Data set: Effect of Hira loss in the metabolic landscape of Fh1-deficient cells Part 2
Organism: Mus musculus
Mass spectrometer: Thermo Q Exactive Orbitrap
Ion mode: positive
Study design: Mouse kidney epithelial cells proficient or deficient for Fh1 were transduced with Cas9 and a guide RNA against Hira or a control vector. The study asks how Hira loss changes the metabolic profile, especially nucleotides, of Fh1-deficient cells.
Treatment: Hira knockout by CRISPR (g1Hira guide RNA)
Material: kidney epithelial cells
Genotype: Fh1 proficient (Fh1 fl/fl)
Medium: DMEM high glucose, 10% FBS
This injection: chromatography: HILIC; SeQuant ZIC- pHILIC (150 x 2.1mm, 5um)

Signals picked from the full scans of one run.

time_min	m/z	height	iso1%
9.62	127.019	2.4e5	-
9.64	108.011	7.9e5	-
9.64	143.048	6.4e5	-
9.66	416.055	4.8e5	-
9.68	465.099	6.3e5	-
9.68	115.050	4.8e5	-
9.68	305.252	4.6e5	-
9.68	91.052	2.3e5	-
9.68	336.088	1.6e5	-
9.70	131.082	9.4e5	-
9.70	157.074	7.0e5	-
9.70	446.159	5.5e5	-
9.70	345.160	5.3e5	-
9.70	72.055	2.2e5	-
9.72	95.060	5.5e5	-
9.72	258.084	4.7e5	-
9.75	257.996	9.4e5	-
9.75	72.055	6.7e5	-
9.75	86.095	1.6e5	-
9.77	98.984	8.6e5	-
9.77	87.079	6.0e5	-
9.77	633.153	6.0e5	-
9.77	91.988	1.7e5	-
9.77	71.072	1.1e5	-
9.79	325.154	1.1e6	-
9.79	646.282	6.8e5	-
9.79	149.023	4.4e5	-
9.79	283.110	2.4e5	-
9.79	662.209	2.1e5	-
9.81	262.103	1.1e6	-
9.81	362.084	9.0e5	-
9.81	124.999	7.1e5	-
9.81	108.056	6.0e5	-
9.81	600.267	5.3e5	-
9.81	328.187	1.9e5	-
9.81	117.091	1.8e5	-
9.83	261.118	7.2e5	-
9.83	418.053	4.6e5	-
9.83	87.044	1.8e5	-
9.85	134.077	6.7e5	-
9.85	616.194	1.7e5	-
9.87	88.076	6.3e5	-
9.87	296.066	5.5e5	-
9.87	386.168	5.0e5	-
9.87	336.087	4.2e5	-
9.89	233.113	6.3e5	-
9.89	124.087	5.3e5	-
9.89	451.187	2.9e5	-
9.91	189.087	1.2e6	-
9.91	491.180	1.1e6	-
9.91	158.081	3.7e5	-
9.91	81.045	2.8e5	-
9.91	156.023	2.2e5	-
9.91	472.265	1.1e5	-
9.93	340.153	9.8e5	-
9.93	288.253	3.2e5	-
9.95	332.999	3.9e5	-
9.95	570.179	1.3e5	-
9.95	268.104	1.2e5	-
9.98	111.075	4.9e5	-
9.98	501.222	4.1e5	-
9.98	158.154	2.4e5	-
9.98	408.209	1.8e5	-
9.98	288.149	1.8e5	-
9.98	569.219	1.6e5	-
9.98	152.128	1.5e5	-
9.98	89.071	1.4e5	-
9.98	422.183	1.4e5	-
10.00	312.116	9.0e5	16
10.00	172.116	8.9e5	-
10.00	523.204	3.5e5	-
10.00	375.198	2.5e5	-
10.00	349.153	2.5e5	-
10.00	142.086	1.6e5	-
10.00	166.086	1.5e5	-
10.00	180.159	1.4e5	-
10.00	125.107	1.2e5	-
10.02	350.121	7.2e5	-
10.02	92.016	4.3e5	-
10.02	391.284	2.4e5	23
10.02	112.087	2.4e5	-
10.02	212.181	2.4e5	-
10.02	212.075	2.0e5	-
10.02	212.133	1.7e5	-
10.02	161.092	1.6e5	-
10.02	156.130	1.5e5	-
10.02	251.124	1.4e5	-
10.02	492.183	1.2e5	-
10.02	252.188	1.2e5	-
10.02	220.177	9.7e4	-
10.04	212.084	8.8e5	-
10.04	321.115	7.2e5	-
10.04	122.081	2.9e5	-
10.04	212.079	2.7e5	-
10.04	228.123	2.2e5	-
10.04	138.066	1.8e5	-
10.04	82.052	1.6e5	-
10.04	156.066	1.6e5	-
10.04	108.081	1.4e5	-
10.04	311.146	1.4e5	-
10.04	431.197	1.3e5	-
10.04	506.295	1.2e5	-
10.04	148.004	1.2e5	-
10.04	329.159	1.1e5	-
10.04	202.180	1.1e5	-
10.06	212.112	3.4e5	-
10.06	365.079	2.8e5	-
10.06	131.107	2.3e5	-
10.06	139.015	2.1e5	-
10.06	231.097	2.0e5	-
10.06	212.069	1.7e5	-
10.06	221.138	1.5e5	-
10.06	127.087	1.5e5	-
10.06	394.189	1.4e5	-
10.06	256.165	1.3e5	-
10.06	130.159	1.3e5	-
10.06	210.170	1.1e5	-
10.06	432.068	1.1e5	-
10.06	323.110	1.0e5	-
10.06	172.110	9.9e4	-
10.08	130.050	5.3e5	-
10.08	215.094	4.7e5	-
10.08	212.178	2.6e5	-
10.08	351.113	2.2e5	-
10.08	554.184	1.9e5	-
10.08	132.034	1.3e5	-
10.08	244.118	1.3e5	-
10.08	239.149	1.3e5	-
10.08	361.222	1.2e5	-
10.08	212.147	1.2e5	-
10.08	261.242	1.1e5	-
10.08	253.180	1.1e5	-
10.08	335.095	1.1e5	-
10.08	330.073	1.1e5	-
10.10	212.106	8.6e5	-
10.10	98.984	7.2e5	-
10.10	217.129	5.8e5	-
10.10	86.060	5.4e5	-
10.10	212.109	4.2e5	-
10.10	332.005	3.2e5	-
10.10	146.980	2.7e5	-
10.10	212.010	2.5e5	-
10.10	153.991	2.0e5	-
10.10	389.146	1.7e5	-
10.10	193.134	1.5e5	-
10.10	172.097	1.5e5	-
10.10	288.225	1.4e5	-
10.10	342.202	1.3e5	-
10.10	139.050	1.3e5	-
10.10	179.128	1.3e5	-
10.10	430.071	1.2e5	-
10.10	322.154	1.2e5	-
10.10	486.281	1.1e5	-
10.10	158.096	9.7e4	-
10.12	178.059	1.1e6	-
10.12	400.244	5.6e5	-
10.12	241.154	5.5e5	10
10.12	235.080	4.5e5	-
10.12	309.129	4.5e5	-
10.12	276.195	4.3e5	-
10.12	212.081	3.7e5	-
10.12	424.186	3.4e5	-
10.12	257.149	3.0e5	-
10.12	446.167	2.8e5	-
10.12	313.175	2.6e5	-
10.12	151.096	2.6e5	-
10.12	111.066	2.5e5	-
10.12	191.111	2.4e5	-
10.12	344.034	2.3e5	-
10.12	200.172	2.1e5	-
10.12	121.069	1.3e5	-
10.12	299.163	1.3e5	-
10.12	427.154	1.2e5	-
10.12	151.032	1.2e5	-
10.14	403.232	8.3e5	-
10.14	88.076	6.6e5	-
10.14	74.096	3.9e5	-
10.14	217.107	3.0e5	-
10.14	383.217	3.0e5	-
10.14	175.071	2.9e5	-
10.14	382.200	2.6e5	-
10.14	216.066	2.0e5	-
10.14	401.195	2.0e5	-
10.14	425.178	1.9e5	-
10.14	212.059	1.8e5	-
10.14	84.064	1.6e5	-
10.14	333.169	1.6e5	-
10.14	146.081	1.5e5	-
10.14	215.023	1.5e5	-
10.14	112.112	1.4e5	-
10.14	212.139	1.3e5	-
10.14	123.040	1.2e5	-
10.14	164.136	1.1e5	-
10.14	183.102	1.0e5	-
10.16	212.104	6.3e5	-
10.16	656.252	4.8e5	-
10.16	140.011	3.2e5	-
10.16	216.086	2.6e5	-
10.16	123.055	2.3e5	-
10.16	461.138	2.2e5	-
10.16	564.358	2.1e5	-
10.16	347.170	2.1e5	-
10.16	536.165	2.0e5	-
10.16	82.053	2.0e5	-
10.16	447.160	1.7e5	-
10.16	403.127	1.6e5	-
10.16	275.103	1.4e5	-
10.16	103.131	1.3e5	-
10.16	439.211	1.0e5	-
10.18	101.071	1.2e6	-
10.18	250.051	9.0e5	-
10.18	236.073	3.4e5	-
10.18	212.124	3.2e5	-
10.18	346.031	2.4e5	-
10.18	195.122	2.2e5	-
10.18	136.112	2.1e5	-
10.18	100.112	2.1e5	-
10.18	237.169	1.6e5	-
10.18	150.112	1.4e5	-
10.18	163.054	1.2e5	-
10.18	247.227	1.2e5	-
10.21	381.145	9.1e5	-
10.21	380.146	7.5e5	-
10.21	191.040	6.1e5	-
10.21	212.063	4.4e5	-
10.21	325.127	3.7e5	-
10.21	270.148	3.4e5	-
10.21	364.702	2.7e5	-
10.21	192.040	2.7e5	-
10.21	404.236	2.7e5	-
10.21	186.124	2.3e5	-
10.21	401.247	1.5e5	-
10.21	177.054	1.5e5	-
10.21	248.035	1.5e5	-
10.23	146.093	3.9e5	-
10.23	160.097	2.0e5	-
10.25	88.076	7.4e5	-
10.25	405.209	5.8e5	-
10.25	189.123	3.6e5	-
10.25	130.024	3.3e5	-
10.27	130.060	8.4e5	-
10.27	340.153	8.3e5	-
10.27	316.126	4.9e5	-
10.27	125.071	3.0e5	-
10.27	115.075	1.4e5	-
10.29	130.092	8.7e5	-
10.29	130.062	4.3e5	-
10.29	91.988	2.0e5	-
10.31	810.130	6.2e5	33
10.31	107.070	2.2e5	-
10.31	85.028	1.5e5	-
10.33	112.039	4.7e5	-
10.33	315.114	1.5e5	-
10.35	85.052	2.0e5	-
10.37	130.068	1.0e6	-
10.37	147.052	9.8e5	-
10.37	130.030	7.5e5	-
10.37	230.113	4.9e5	-
10.37	235.154	1.9e5	-
10.39	85.048	9.9e5	-
10.39	157.170	5.2e5	-
10.39	404.186	4.2e5	-
10.39	80.049	3.9e5	-
10.39	309.129	2.3e5	-
10.39	172.073	1.9e5	-
10.41	147.099	1.1e6	-
10.41	250.047	7.6e5	-
10.41	360.170	1.7e5	-
10.43	147.029	8.7e5	-
10.43	90.091	5.6e5	-
10.46	151.048	1.1e6	-
10.46	152.032	7.2e5	-
10.46	185.032	4.8e5	-
10.46	212.112	3.5e5	-
10.46	136.112	2.5e5	-
10.48	98.984	8.0e5	-
10.48	380.146	6.3e5	-
10.48	190.119	4.7e5	-
10.48	391.284	2.7e5	-
10.48	82.053	2.1e5	-
10.50	212.084	1.0e6	-
10.50	315.127	8.2e5	-
10.50	576.193	5.3e5	-
10.50	365.105	3.9e5	-
10.50	236.073	3.5e5	-
10.50	367.150	1.7e5	-
10.52	337.109	3.2e5	-
10.52	418.052	2.1e5	-
10.52	343.165	1.8e5	-
10.54	301.143	1.2e6	17
10.54	128.071	5.4e5	-
10.54	241.154	5.0e5	-
10.54	297.148	2.4e5	-
10.54	246.181	2.1e5	-
10.54	416.055	2.0e5	-
10.54	183.078	1.8e5	-
10.54	300.201	1.3e5	-
10.56	191.040	7.6e5	-
10.56	88.076	6.2e5	-
10.56	402.128	3.5e5	-
10.56	205.144	3.4e5	-
10.56	461.138	2.5e5	-
10.56	313.175	2.4e5	-
10.56	304.161	2.0e5	-
10.56	186.124	1.8e5	-
10.56	332.185	1.7e5	-
10.56	822.809	1.6e5	-
10.56	361.221	1.6e5	-
10.56	72.044	1.5e5	-
10.56	216.066	1.5e5	-
10.56	193.133	1.4e5	-
10.56	288.149	1.4e5	-
10.56	506.296	1.3e5	-
10.56	486.281	1.2e5	-
10.56	177.112	1.2e5	-
10.58	118.086	1.1e6	-
10.58	656.252	4.4e5	-
10.58	203.223	2.2e5	-
10.58	365.206	2.0e5	-
10.58	339.621	1.8e5	-
10.58	163.053	1.7e5	-
10.58	212.072	1.6e5	-
10.58	408.209	1.6e5	-
10.58	87.063	1.5e5	-
10.58	401.247	1.4e5	-
10.58	202.180	1.2e5	-
10.60	251.069	9.9e5	11
10.60	240.142	2.5e5	-
10.60	112.087	1.6e5	-
10.60	658.249	1.6e5	-
10.60	168.044	1.3e5	-
10.60	432.068	1.3e5	-
10.60	139.050	1.3e5	-
10.60	273.051	1.2e5	-
10.60	264.090	1.0e5	-
10.60	608.384	1.0e5	-
10.62	250.051	1.1e6	-
10.62	129.139	4.3e5	-
10.62	178.059	2.9e5	-
10.62	130.159	1.6e5	-
10.62	317.154	1.4e5	-
10.62	252.048	1.2e5	-
10.62	239.149	1.1e5	-
10.62	158.165	1.1e5	-
10.62	183.102	1.0e5	-
10.64	101.060	6.4e5	-
10.64	76.039	4.7e5	-
10.64	130.046	4.5e5	-
10.64	657.254	1.5e5	-
10.64	150.112	1.3e5	-
10.64	125.107	1.2e5	-
10.64	244.118	1.1e5	-
10.64	178.123	9.7e4	-
10.67	329.174	7.6e5	16
10.67	100.076	5.0e5	-
10.67	111.066	2.7e5	-
10.67	237.169	1.6e5	-
10.67	142.086	1.5e5	-
10.67	357.253	1.4e5	-
10.67	427.154	1.3e5	-
10.67	122.096	1.2e5	-
10.67	119.090	1.2e5	-
10.67	351.113	1.2e5	-
10.67	164.136	1.1e5	-
10.67	252.188	1.0e5	-
10.69	367.164	1.0e6	18
10.69	212.077	3.6e5	-
10.69	257.149	2.5e5	-
10.69	688.113	2.5e5	-
10.69	235.634	2.3e5	-
10.69	405.172	1.9e5	-
10.69	150.014	1.8e5	-
10.69	127.087	1.6e5	-
10.69	253.179	1.5e5	-
10.69	311.124	1.5e5	-
10.69	275.103	1.4e5	-
10.69	73.065	1.4e5	-
10.69	431.198	1.2e5	-
10.69	109.076	1.2e5	-
10.69	298.112	1.1e5	-
10.69	266.123	1.0e5	-
10.69	242.158	9.8e4	-
10.71	276.196	4.3e5	-
10.71	297.119	2.9e5	-
10.71	111.055	2.7e5	-
10.71	822.685	2.0e5	-
10.71	263.106	1.7e5	-
10.71	333.169	1.6e5	-
10.71	888.815	1.5e5	-
10.71	470.260	1.4e5	-
10.71	202.090	1.1e5	-
10.73	88.039	5.1e5	-
10.73	382.200	4.8e5	-
10.73	212.129	4.1e5	-
10.73	212.178	4.1e5	-
10.73	196.080	3.7e5	-
10.73	401.195	3.1e5	-
10.73	370.052	3.1e5	-
10.73	399.144	2.3e5	-
10.73	224.128	1.7e5	-
